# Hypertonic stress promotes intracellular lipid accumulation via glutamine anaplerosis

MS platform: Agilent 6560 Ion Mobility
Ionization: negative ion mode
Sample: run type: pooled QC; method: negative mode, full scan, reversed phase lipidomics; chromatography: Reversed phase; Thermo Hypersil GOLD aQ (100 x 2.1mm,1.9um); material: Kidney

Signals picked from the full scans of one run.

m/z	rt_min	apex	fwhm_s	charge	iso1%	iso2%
397.015	6.14	8.9e3	15	-	-	-
264.991	6.14	8.2e3	10	-	-	-
555.023	6.14	7.6e3	21	-	-	-
345.008	6.16	8.5e3	166	-	-	-
587.024	6.16	8.1e3	23	-	-	-
304.998	6.16	7.8e3	8	-	-	-
643.033	6.17	8.7e3	169	-	-	-
441.012	6.17	8.3e3	53	-	-	-
263.002	6.19	7.8e3	91	-	-	-
540.365	6.21	2.0e4	10	1	39	-
371.219	6.21	1.2e4	9	-	-	-
541.024	6.21	8.4e3	147	-	-	-
627.030	6.21	7.7e3	81	-	-	-
475.019	6.21	7.7e3	70	-	-	-
381.337	6.22	1.7e4	12	-	-	-
273.007	6.24	8.2e3	7	-	-	-
649.031	6.24	7.8e3	90	-	-	-
336.999	6.26	8.8e3	8	-	-	-
343.005	6.26	7.9e3	124	-	-	-
518.324	6.26	7.8e3	10	-	-	-
636.349	6.27	1.6e4	10	1	41	-
459.322	6.27	1.5e4	10	1	39	-
585.350	6.27	1.2e4	13	1	37	-
173.045	6.27	1.0e4	33	-	-	-
457.316	6.27	8.0e3	8	-	-	-
549.363	6.29	1.3e4	9	-	-	-
483.017	6.29	9.6e3	92	-	-	-
596.360	6.29	8.1e3	7	-	-	-
457.015	6.29	7.9e3	59	-	-	-
450.298	6.31	1.0e4	10	-	-	-
296.998	6.31	7.8e3	7	-	-	-
273.014	6.31	7.8e3	9	-	-	-
287.000	6.32	9.8e3	29	-	-	-
331.003	6.32	9.3e3	78	-	-	-
375.006	6.34	8.3e3	59	-	-	-
267.000	6.34	8.2e3	20	-	-	-
230.998	6.34	8.2e3	14	-	-	-
301.005	6.36	9.4e3	53	-	-	-
292.997	6.36	7.8e3	12	-	-	-
1003.671	6.37	1.5e4	10	1	61	-
